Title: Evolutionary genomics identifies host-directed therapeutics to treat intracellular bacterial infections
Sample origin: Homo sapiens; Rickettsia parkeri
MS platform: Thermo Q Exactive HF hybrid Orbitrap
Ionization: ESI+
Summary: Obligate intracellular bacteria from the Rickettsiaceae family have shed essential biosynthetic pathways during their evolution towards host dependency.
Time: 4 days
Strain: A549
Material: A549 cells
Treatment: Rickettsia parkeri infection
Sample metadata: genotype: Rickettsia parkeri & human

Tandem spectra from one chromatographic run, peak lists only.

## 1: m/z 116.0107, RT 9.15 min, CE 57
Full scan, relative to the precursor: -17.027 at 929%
63.974 [7]
70.065 [73]
74.024 [100]
98.984 [9]

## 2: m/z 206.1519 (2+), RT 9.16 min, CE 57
56.050 [3]
58.065 [28]
60.081 [7]
70.065 [17]
84.081 [28]
86.096 [3]
146.982 [6]
184.157 [5]
206.152 [100]
241.154 [7]

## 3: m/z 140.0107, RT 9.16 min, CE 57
56.027 [100]
73.051 [97]
76.880 [95]
84.004 [89]

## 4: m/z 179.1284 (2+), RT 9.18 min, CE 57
58.065 [21]
67.054 [26]
70.065 [60]
84.081 [100]
92.078 [19]
147.612 [30]
152.071 [22]
179.128 [49]
228.171 [44]
229.154 [34]

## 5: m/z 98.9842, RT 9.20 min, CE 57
98.984 [100]

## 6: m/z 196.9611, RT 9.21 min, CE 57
98.984 [100]

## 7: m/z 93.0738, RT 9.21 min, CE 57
51.678 [81]
55.836 [89]
57.474 [100]
87.984 [80]

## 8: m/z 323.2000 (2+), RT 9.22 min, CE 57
84.081 [100]
86.060 [28]
109.028 [17]
114.055 [31]
127.039 [16]
129.102 [46]
207.004 [15]
266.676 [17]
323.198 [61]
532.346 [36]

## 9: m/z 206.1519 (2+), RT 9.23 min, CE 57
58.065 [25]
60.081 [6]
70.065 [15]
84.081 [26]
86.096 [3]
138.091 [2]
146.982 [6]
184.157 [5]
206.152 [100]
241.154 [9]

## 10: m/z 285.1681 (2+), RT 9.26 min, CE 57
70.065 [100]
72.081 [7]
84.081 [16]
130.086 [6]
147.113 [7]
169.134 [6]
199.108 [10]
227.103 [8]
285.168 [22]
343.235 [9]

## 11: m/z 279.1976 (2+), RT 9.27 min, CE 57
60.056 [22]
70.065 [100]
71.049 [5]
86.096 [24]
112.087 [7]
116.071 [5]
158.092 [4]
175.119 [10]
270.683 [4]
279.197 [99]

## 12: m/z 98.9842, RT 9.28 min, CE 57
98.984 [100]

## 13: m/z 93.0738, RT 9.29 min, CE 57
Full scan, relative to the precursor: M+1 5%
50.465 [81]
59.844 [100]
64.114 [83]
70.402 [92]
91.205 [89]

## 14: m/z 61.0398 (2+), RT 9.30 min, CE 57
55.766 [3]
61.040 [100]
65.144 [4]
67.371 [4]
84.230 [4]

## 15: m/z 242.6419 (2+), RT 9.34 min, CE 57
58.065 [54]
84.081 [57]
88.039 [36]
134.045 [14]
185.128 [21]
234.128 [15]
240.170 [22]
242.642 [100]
306.217 [14]
369.249 [11]

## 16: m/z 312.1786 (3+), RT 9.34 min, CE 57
70.065 [49]
71.049 [6]
71.060 [9]
95.060 [3]
112.087 [3]
115.086 [5]
120.081 [14]
203.150 [3]
312.178 [100]
445.239 [3]

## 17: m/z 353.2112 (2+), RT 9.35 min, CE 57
70.065 [29]
71.049 [2]
71.060 [8]
95.060 [3]
103.054 [3]
115.086 [4]
120.081 [20]
203.150 [3]
353.211 [100]
660.357 [3]

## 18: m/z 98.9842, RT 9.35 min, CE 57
98.984 [100]

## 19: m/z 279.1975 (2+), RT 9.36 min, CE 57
60.056 [11]
70.065 [93]
86.096 [21]
104.905 [5]
112.087 [6]
116.070 [5]
149.023 [22]
175.118 [7]
279.198 [100]
449.501 [5]

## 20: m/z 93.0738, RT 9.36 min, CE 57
64.403 [80]
68.750 [100]

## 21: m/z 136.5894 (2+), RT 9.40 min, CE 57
60.056 [10]
70.065 [100]
71.069 [3]
116.071 [8]
130.098 [4]
175.119 [10]

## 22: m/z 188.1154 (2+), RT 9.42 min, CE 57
56.050 [30]
58.065 [33]
84.044 [100]
100.592 [49]
102.055 [42]
117.102 [40]
133.597 [48]
165.113 [50]
183.149 [56]
188.115 [41]

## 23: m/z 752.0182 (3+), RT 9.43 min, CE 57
344.109 [38]
472.168 [52]
543.204 [48]
763.885 [51]
764.386 [35]
792.395 [35]
820.907 [100]
821.407 [88]
856.425 [58]
856.927 [57]

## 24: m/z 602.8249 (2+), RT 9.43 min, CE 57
84.044 [18]
84.081 [41]
91.054 [16]
115.086 [8]
119.049 [6]
129.102 [19]
130.050 [6]
136.076 [23]
529.790 [15]
602.825 [100]

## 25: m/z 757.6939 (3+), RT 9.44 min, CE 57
344.109 [36]
472.167 [48]
543.204 [50]
763.884 [48]
764.387 [43]
792.396 [38]
820.908 [100]
821.408 [88]
856.426 [66]
856.926 [54]

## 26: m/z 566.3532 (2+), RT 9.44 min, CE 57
88.087 [4]
98.060 [6]
112.087 [4]
126.055 [3]
169.108 [4]
197.104 [2]
203.150 [3]
313.235 [3]
341.230 [5]
566.354 [100]

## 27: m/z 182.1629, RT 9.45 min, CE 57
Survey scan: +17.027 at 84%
60.056 [25]
76.103 [7]
77.109 [100]
123.114 [19]
137.142 [8]
165.136 [7]
182.163 [44]

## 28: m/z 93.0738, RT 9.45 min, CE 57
52.698 [88]
53.825 [92]
55.545 [100]
63.484 [96]
66.816 [94]

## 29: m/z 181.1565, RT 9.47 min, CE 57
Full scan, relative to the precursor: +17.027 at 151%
60.056 [27]
75.097 [3]
76.103 [100]
122.108 [18]
136.135 [8]
164.130 [6]
181.156 [45]

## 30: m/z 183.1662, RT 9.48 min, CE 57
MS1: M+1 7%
60.056 [38]
61.053 [7]
76.103 [7]
77.109 [76]
78.112 [100]
123.115 [10]
124.118 [24]
138.145 [11]
166.140 [9]
183.166 [85]

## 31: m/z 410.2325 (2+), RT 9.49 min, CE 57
70.065 [25]
71.060 [9]
103.054 [3]
112.086 [3]
115.086 [5]
120.080 [22]
136.062 [4]
155.082 [3]
198.712 [3]
410.233 [100]

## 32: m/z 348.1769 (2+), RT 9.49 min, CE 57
60.045 [100]
70.065 [40]
84.044 [36]
105.066 [41]
115.087 [9]
136.062 [47]
216.098 [27]
339.664 [10]
480.256 [62]
591.284 [12]

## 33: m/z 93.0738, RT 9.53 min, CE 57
57.654 [64]
76.663 [77]
90.821 [66]
93.074 [100]

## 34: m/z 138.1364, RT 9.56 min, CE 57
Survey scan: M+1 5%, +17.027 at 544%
60.075 [36]
61.092 [4]
73.092 [4]
73.952 [3]
92.124 [8]
109.052 [5]
110.060 [3]
138.136 [100]

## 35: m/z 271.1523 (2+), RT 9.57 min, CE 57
70.065 [100]
84.081 [19]
129.102 [6]
130.086 [4]
141.103 [3]
147.113 [6]
199.108 [8]
227.102 [5]
271.152 [21]
315.202 [10]

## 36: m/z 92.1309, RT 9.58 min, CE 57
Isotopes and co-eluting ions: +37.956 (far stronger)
54.898 [5]
56.412 [4]
60.075 [17]
65.967 [5]
92.131 [100]

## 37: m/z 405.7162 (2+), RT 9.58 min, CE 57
70.065 [74]
83.060 [24]
84.081 [27]
93.045 [16]
110.071 [100]
120.081 [29]
337.188 [11]
396.712 [13]
405.716 [41]
673.365 [13]

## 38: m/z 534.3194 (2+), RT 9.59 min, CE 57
83.060 [2]
84.044 [12]
98.060 [3]
101.071 [2]
126.055 [4]
203.151 [4]
237.134 [2]
525.313 [2]
525.804 [5]
534.319 [100]

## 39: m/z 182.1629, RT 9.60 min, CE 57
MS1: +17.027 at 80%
60.056 [26]
76.103 [4]
77.109 [100]
123.114 [20]
130.921 [3]
137.142 [9]
165.137 [5]
182.163 [53]

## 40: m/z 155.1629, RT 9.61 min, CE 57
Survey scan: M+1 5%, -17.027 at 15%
59.069 [3]
60.075 [18]
90.118 [17]
91.125 [26]
92.124 [6]
137.152 [4]
138.136 [100]
155.164 [16]

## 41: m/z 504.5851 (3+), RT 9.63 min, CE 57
114.055 [34]
129.102 [100]
136.076 [42]
460.900 [26]
504.584 [52]
635.328 [36]
635.826 [22]
690.841 [18]
699.849 [60]
700.349 [39]

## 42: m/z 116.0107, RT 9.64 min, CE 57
70.065 [100]
98.984 [5]

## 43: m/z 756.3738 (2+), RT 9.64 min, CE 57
104.053 [2]
114.055 [3]
129.102 [13]
130.087 [2]
136.076 [3]
577.813 [2]
669.337 [1]
747.364 [4]
747.864 [2]
756.373 [100]

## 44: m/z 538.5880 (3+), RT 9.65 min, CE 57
155.081 [14]
195.088 [12]
235.119 [14]
361.692 [29]
538.588 [100]
552.775 [25]
553.279 [12]
625.323 [14]
722.374 [10]
892.381 [14]

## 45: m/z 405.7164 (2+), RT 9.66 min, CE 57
70.065 [68]
83.060 [20]
84.081 [28]
93.045 [14]
110.071 [100]
120.081 [26]
337.187 [10]
396.709 [10]
405.716 [45]
673.369 [16]

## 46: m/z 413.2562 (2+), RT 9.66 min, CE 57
70.065 [100]
71.060 [10]
84.045 [5]
86.096 [6]
115.087 [8]
126.102 [4]
183.124 [4]
349.226 [4]
397.735 [5]
413.256 [89]

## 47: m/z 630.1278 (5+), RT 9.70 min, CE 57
603.919 [32]
626.328 [54]
626.523 [60]
626.724 [48]
626.922 [36]
630.127 [100]
749.894 [35]
750.143 [49]
754.648 [37]
754.894 [34]

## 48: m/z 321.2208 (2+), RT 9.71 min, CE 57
55.054 [14]
70.065 [52]
72.081 [100]
84.081 [43]
129.103 [29]
143.117 [32]
171.113 [26]
236.167 [19]
321.220 [11]
471.329 [46]

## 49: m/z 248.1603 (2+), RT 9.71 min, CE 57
56.050 [9]
84.081 [100]
88.039 [7]
110.071 [9]
129.102 [11]
133.060 [4]
156.077 [7]
231.061 [6]
240.153 [6]
248.160 [28]

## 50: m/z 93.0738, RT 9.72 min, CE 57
57.621 [98]
72.807 [100]

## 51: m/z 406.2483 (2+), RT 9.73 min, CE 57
70.065 [95]
84.044 [5]
84.081 [6]
86.096 [6]
110.071 [19]
115.087 [4]
120.081 [5]
342.221 [4]
397.738 [6]
406.249 [100]

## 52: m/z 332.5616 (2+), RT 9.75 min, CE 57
80.049 [12]
84.081 [6]
97.028 [13]
106.029 [5]
123.055 [100]
136.062 [74]
137.046 [5]
232.084 [5]
348.069 [5]
428.037 [19]

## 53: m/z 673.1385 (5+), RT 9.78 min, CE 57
253.166 [1]
525.309 [1]
525.643 [1]
628.269 [2]
664.141 [1]
664.532 [1]
670.136 [1]
673.138 [100]
684.108 [1]
684.355 [2]

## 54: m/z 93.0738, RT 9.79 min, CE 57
52.181 [59]
71.073 [61]
93.074 [100]

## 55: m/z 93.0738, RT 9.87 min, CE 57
55.686 [63]
66.648 [54]
84.543 [58]
93.074 [100]

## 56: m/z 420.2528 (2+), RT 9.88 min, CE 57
70.065 [84]
84.081 [100]
98.060 [5]
129.102 [88]
200.139 [22]
320.687 [36]
321.189 [5]
420.251 [6]
640.366 [37]
641.368 [5]

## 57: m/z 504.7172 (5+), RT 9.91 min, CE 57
192.112 [3]
195.112 [3]
212.140 [3]
237.135 [4]
242.161 [6]
424.303 [7]
452.297 [6]
501.916 [3]
502.114 [4]
504.717 [100]

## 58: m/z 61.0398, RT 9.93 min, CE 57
55.837 [3]
61.040 [100]

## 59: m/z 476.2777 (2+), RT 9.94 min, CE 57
70.065 [62]
71.060 [13]
84.044 [7]
115.087 [3]
126.103 [5]
154.097 [4]
217.118 [4]
441.251 [6]
460.757 [6]
476.278 [100]

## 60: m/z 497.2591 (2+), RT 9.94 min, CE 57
70.065 [10]
72.081 [2]
84.044 [3]
84.081 [52]
91.054 [7]
129.102 [10]
136.076 [13]
488.746 [4]
497.259 [100]
865.412 [5]

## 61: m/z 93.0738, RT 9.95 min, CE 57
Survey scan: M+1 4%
50.483 [62]
66.970 [69]
67.775 [68]
93.074 [100]

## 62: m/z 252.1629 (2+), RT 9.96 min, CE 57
56.050 [12]
58.065 [10]
84.081 [100]
100.076 [13]
117.102 [18]
129.102 [9]
243.158 [15]
243.653 [17]
252.164 [38]
375.233 [19]

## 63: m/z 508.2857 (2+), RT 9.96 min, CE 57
84.081 [46]
86.096 [13]
112.087 [3]
115.087 [5]
129.102 [13]
136.062 [13]
385.715 [4]
436.763 [5]
470.772 [5]
508.287 [100]

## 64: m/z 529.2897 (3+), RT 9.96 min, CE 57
129.102 [100]
141.102 [38]
169.097 [28]
183.076 [25]
462.595 [79]
462.933 [37]
529.291 [79]
693.390 [49]
693.892 [37]
729.407 [21]

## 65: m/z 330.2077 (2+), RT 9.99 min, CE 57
55.055 [16]
70.065 [57]
72.081 [100]
84.081 [50]
98.984 [15]
129.102 [30]
159.113 [18]
187.108 [21]
330.208 [22]
473.308 [32]

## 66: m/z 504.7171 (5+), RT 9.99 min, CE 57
195.113 [5]
242.161 [6]
306.192 [4]
424.303 [4]
501.711 [3]
502.118 [4]
504.718 [100]
1063.846 [4]
1562.071 [4]
1955.636 [3]

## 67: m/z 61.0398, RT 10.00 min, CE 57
52.421 [3]
55.540 [3]
58.930 [3]
61.040 [100]

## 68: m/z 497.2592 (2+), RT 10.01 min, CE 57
70.065 [24]
84.081 [100]
91.054 [10]
129.103 [11]
136.076 [22]
216.700 [7]
216.724 [9]
488.744 [7]
497.257 [87]
865.423 [7]

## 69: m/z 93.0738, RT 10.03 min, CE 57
52.537 [94]
53.937 [87]
65.476 [84]
67.269 [100]
83.982 [85]
93.074 [93]

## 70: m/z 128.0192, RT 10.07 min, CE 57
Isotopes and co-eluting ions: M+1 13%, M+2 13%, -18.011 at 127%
55.055 [69]
82.065 [100]
104.906 [49]

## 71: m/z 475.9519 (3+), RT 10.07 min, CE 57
100.076 [40]
129.102 [100]
145.097 [37]
173.092 [38]
527.325 [86]
527.827 [41]
577.848 [92]
578.349 [43]
627.383 [56]
627.885 [36]

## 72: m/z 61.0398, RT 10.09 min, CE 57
50.908 [3]
53.261 [3]
61.040 [100]

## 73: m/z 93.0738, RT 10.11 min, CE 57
62.506 [77]
66.927 [85]
68.734 [100]
87.971 [92]

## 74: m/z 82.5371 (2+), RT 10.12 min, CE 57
52.636 [6]
56.050 [8]
59.521 [8]
65.370 [7]
71.029 [100]
79.994 [8]
80.034 [13]
86.202 [8]
100.024 [10]
160.697 [7]

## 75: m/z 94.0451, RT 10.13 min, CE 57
56.031 [12]
71.029 [100]
80.034 [15]
86.899 [12]

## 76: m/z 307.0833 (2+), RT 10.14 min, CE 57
56.050 [15]
76.022 [15]
76.039 [13]
84.044 [100]
85.040 [11]
130.050 [60]
177.033 [13]
217.208 [17]
231.043 [13]
355.074 [18]

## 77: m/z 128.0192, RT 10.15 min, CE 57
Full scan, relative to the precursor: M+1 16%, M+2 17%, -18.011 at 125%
59.141 [32]
60.408 [38]
82.065 [100]
89.146 [39]
114.722 [41]
126.026 [38]

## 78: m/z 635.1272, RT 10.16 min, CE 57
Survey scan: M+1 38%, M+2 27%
142.035 [5]
144.050 [6]
185.038 [8]
231.043 [10]
245.045 [5]
403.058 [5]
506.092 [20]
560.097 [9]
617.120 [8]
635.130 [100]

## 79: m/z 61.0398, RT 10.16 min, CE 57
53.492 [3]
61.040 [100]

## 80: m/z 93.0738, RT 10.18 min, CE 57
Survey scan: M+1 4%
50.335 [47]
63.747 [49]
76.885 [56]
93.074 [100]

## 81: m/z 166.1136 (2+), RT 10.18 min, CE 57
60.056 [29]
70.065 [100]
103.055 [5]
112.087 [6]
120.081 [27]
136.590 [12]
158.093 [5]
175.118 [22]
219.030 [10]
285.811 [5]

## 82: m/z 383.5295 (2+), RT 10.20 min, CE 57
70.065 [15]
80.050 [20]
97.028 [27]
123.055 [100]
136.062 [26]
143.040 [13]
154.418 [12]
155.177 [14]
185.210 [14]
297.886 [17]

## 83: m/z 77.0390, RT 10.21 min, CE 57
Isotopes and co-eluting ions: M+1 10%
50.015 [20]
51.023 [100]
52.312 [7]
53.039 [23]
53.551 [8]
57.776 [8]
63.566 [8]
77.039 [41]

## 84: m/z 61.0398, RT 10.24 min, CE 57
61.040 [100]

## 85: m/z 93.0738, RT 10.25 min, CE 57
84.420 [100]

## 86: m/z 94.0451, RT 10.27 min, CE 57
71.029 [100]
71.033 [20]
80.034 [16]
92.003 [15]

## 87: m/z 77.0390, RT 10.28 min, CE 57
50.015 [18]
51.023 [100]
51.190 [6]
53.039 [23]
61.439 [6]
70.062 [6]
77.039 [29]

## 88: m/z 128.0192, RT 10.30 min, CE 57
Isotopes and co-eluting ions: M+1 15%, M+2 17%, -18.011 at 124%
74.899 [40]
82.065 [100]
86.060 [39]

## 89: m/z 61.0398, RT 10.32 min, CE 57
51.363 [3]
51.664 [3]
53.588 [2]
54.726 [3]
55.442 [2]
61.040 [100]

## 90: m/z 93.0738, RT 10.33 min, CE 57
50.804 [94]
52.475 [91]
56.479 [90]
57.201 [86]
74.223 [100]
93.074 [92]

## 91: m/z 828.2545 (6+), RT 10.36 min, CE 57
810.748 [3]
820.416 [3]
823.251 [3]
824.911 [3]
825.080 [4]
825.414 [5]
825.584 [5]
828.253 [100]
831.405 [3]
972.695 [3]

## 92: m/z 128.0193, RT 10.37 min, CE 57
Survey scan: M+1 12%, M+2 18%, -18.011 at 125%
77.068 [66]
82.065 [100]

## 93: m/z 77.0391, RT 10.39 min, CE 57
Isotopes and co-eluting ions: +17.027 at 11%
50.015 [27]
51.023 [100]
53.039 [21]
55.699 [8]
64.283 [7]
66.605 [6]
77.039 [37]

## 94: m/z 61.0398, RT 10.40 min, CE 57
51.059 [2]
52.348 [2]
61.040 [100]

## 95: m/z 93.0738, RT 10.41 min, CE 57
58.518 [95]
60.555 [90]
71.058 [100]
79.980 [100]
88.231 [92]

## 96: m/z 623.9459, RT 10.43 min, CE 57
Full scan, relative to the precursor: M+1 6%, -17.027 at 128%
136.062 [100]
207.219 [18]
269.228 [19]
331.701 [17]
560.918 [42]
578.927 [24]

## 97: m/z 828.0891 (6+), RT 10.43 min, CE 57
810.737 [3]
818.589 [3]
820.584 [5]
820.758 [4]
824.922 [4]
825.574 [3]
825.919 [3]
828.086 [100]
993.497 [4]
2287.698 [3]

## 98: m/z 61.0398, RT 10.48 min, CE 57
61.040 [100]

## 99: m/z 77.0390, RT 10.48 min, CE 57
50.015 [26]
51.023 [100]
53.039 [25]
77.039 [36]

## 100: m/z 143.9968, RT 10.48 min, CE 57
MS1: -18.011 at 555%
51.774 [100]
57.935 [85]
75.302 [78]
97.790 [75]

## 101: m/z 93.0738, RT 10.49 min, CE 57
53.663 [84]
72.489 [83]
75.789 [100]

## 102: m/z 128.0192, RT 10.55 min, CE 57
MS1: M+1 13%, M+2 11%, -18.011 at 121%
75.792 [34]
81.779 [32]
82.065 [100]
88.821 [30]

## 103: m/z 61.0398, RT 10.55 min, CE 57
51.182 [2]
53.162 [2]
54.197 [2]
54.419 [2]
61.040 [100]

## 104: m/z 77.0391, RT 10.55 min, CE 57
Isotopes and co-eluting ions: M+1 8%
50.015 [21]
51.023 [100]
51.075 [8]
53.039 [24]
56.006 [6]
77.039 [36]

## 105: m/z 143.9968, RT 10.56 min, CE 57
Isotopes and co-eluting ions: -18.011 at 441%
73.028 [85]
75.962 [44]
85.916 [58]
98.060 [100]
98.096 [87]

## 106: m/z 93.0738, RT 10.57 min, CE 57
67.149 [76]
76.563 [78]
93.073 [100]

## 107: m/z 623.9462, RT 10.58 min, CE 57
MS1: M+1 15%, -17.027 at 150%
97.877 [22]
136.062 [100]
176.114 [22]
196.833 [23]
363.955 [24]
364.010 [24]
560.912 [57]
578.927 [38]

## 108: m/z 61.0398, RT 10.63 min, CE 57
61.040 [100]

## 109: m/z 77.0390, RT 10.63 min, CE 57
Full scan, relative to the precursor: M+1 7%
50.015 [21]
50.605 [6]
51.023 [100]
53.039 [18]
62.947 [5]
77.038 [34]

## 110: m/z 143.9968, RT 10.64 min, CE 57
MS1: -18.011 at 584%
63.023 [57]
98.060 [100]
98.096 [98]
116.972 [67]
129.146 [57]

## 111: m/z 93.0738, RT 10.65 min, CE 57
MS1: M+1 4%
65.794 [76]
93.074 [100]

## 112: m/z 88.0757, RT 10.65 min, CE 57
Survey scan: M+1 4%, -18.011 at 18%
70.065 [39]
88.076 [100]

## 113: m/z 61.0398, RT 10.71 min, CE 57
50.407 [2]
61.040 [100]

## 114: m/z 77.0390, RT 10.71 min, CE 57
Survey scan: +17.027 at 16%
50.015 [17]
51.023 [100]
53.039 [16]
64.736 [6]
77.039 [29]

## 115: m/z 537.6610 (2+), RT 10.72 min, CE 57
97.028 [72]
110.061 [38]
162.076 [60]
188.925 [42]
250.880 [54]
286.069 [100]
330.848 [69]
407.851 [76]
447.139 [88]
627.208 [62]

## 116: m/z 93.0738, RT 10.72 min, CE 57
56.783 [100]
60.681 [77]
80.048 [80]
83.129 [92]
87.338 [95]

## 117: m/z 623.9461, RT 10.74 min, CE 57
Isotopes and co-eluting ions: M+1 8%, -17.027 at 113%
82.089 [23]
123.837 [25]
136.062 [100]
256.012 [27]
269.124 [23]
283.167 [23]
542.749 [26]
560.912 [63]
578.923 [28]

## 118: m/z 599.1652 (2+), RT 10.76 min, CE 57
86.060 [37]
98.984 [61]
127.039 [47]
136.061 [42]
162.076 [100]
286.068 [87]
447.134 [39]
509.132 [53]
571.127 [42]
732.193 [41]
